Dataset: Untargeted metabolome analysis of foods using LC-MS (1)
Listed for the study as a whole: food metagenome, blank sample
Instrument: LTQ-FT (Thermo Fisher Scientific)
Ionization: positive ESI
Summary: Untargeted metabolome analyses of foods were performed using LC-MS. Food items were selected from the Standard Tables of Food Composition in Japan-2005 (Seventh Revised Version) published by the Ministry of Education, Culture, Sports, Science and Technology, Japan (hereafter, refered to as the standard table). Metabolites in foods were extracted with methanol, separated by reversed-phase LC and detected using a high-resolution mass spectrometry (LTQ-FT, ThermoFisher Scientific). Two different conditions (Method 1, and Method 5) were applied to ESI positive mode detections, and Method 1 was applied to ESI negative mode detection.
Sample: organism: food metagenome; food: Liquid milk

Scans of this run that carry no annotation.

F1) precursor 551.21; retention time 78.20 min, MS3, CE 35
strong (>30%): 254.9942 269.2055 313.0851 358.9378 445.5092 447.3129 507.2383 533.2073
medium (5-30%): 190.8067 208.9704 251.3327 265.0949 271.0557 295.1576 308.4439 343.4163 353.1648 419.1857

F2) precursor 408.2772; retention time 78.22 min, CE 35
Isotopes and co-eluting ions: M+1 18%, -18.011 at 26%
strong (>30%): 323.2338 390.2223
medium (5-30%): 179.1096 230.8629 233.9584 251.2018 253.3206 254.0599 265.1384 283.3320 287.0071 318.1850 341.2291 355.3134 358.8643 362.3408 372.8300 390.9120

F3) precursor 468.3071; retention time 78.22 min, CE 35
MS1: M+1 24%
strong (>30%): 184.0052 450.3954
weak (<5%): 255.2629 400.4738

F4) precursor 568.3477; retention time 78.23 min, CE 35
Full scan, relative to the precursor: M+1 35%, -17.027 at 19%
strong (>30%): 551.2193
weak (<5%): 249.1862 269.1053 301.3248 357.0469

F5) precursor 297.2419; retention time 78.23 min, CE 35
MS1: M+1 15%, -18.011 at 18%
strong (>30%): 279.1592
weak (<5%): 108.9951 138.9357 209.2450 211.1293 228.9779 233.1592 239.1092 251.1665 261.2112

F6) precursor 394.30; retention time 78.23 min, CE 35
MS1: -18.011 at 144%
strong (>30%): 208.1040 323.1693 341.4222 375.9398 377.2992
medium (5-30%): 210.8711

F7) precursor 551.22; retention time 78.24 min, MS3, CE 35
strong (>30%): 269.1445 313.2822 447.2413
medium (5-30%): 157.1051 176.6978 221.3063 223.0408 224.9352 235.0923 251.4941 255.1443 279.1125 295.2699 296.9664 343.2205 359.3113 382.4362 507.1758

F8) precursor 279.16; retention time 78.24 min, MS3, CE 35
strong (>30%): 221.1714 261.3522
medium (5-30%): 151.0009 159.0510 163.1144 169.3181 171.2339 173.1887 177.1230 182.9554 193.8873 225.0015 233.2605 237.1418 243.2331 251.1520
weak (<5%): 203.2339 216.7892

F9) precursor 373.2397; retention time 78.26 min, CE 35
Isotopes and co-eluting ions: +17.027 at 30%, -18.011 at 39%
strong (>30%): 279.2843 355.2925
medium (5-30%): 173.0675 230.9911 243.1013 265.2058 281.2363 285.3053 311.3515 319.2856 330.0740 354.3248 364.8009
weak (<5%): 261.1268 299.1337 326.8948 351.0999 363.7621

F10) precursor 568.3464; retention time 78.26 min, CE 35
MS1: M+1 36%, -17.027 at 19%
strong (>30%): 551.2676
weak (<5%): 255.1911 313.1607 507.4230 532.7786

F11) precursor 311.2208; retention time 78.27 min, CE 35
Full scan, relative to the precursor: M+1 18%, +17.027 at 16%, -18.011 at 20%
strong (>30%): 253.0380 293.2402
medium (5-30%): 223.2503 255.1914 275.2868
weak (<5%): 211.0438 227.0971 247.1767 265.1943

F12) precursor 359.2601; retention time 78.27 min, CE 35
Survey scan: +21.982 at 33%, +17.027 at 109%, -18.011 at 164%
strong (>30%): 341.3301
weak (<5%): 310.0077 323.0504 332.3053 342.2045
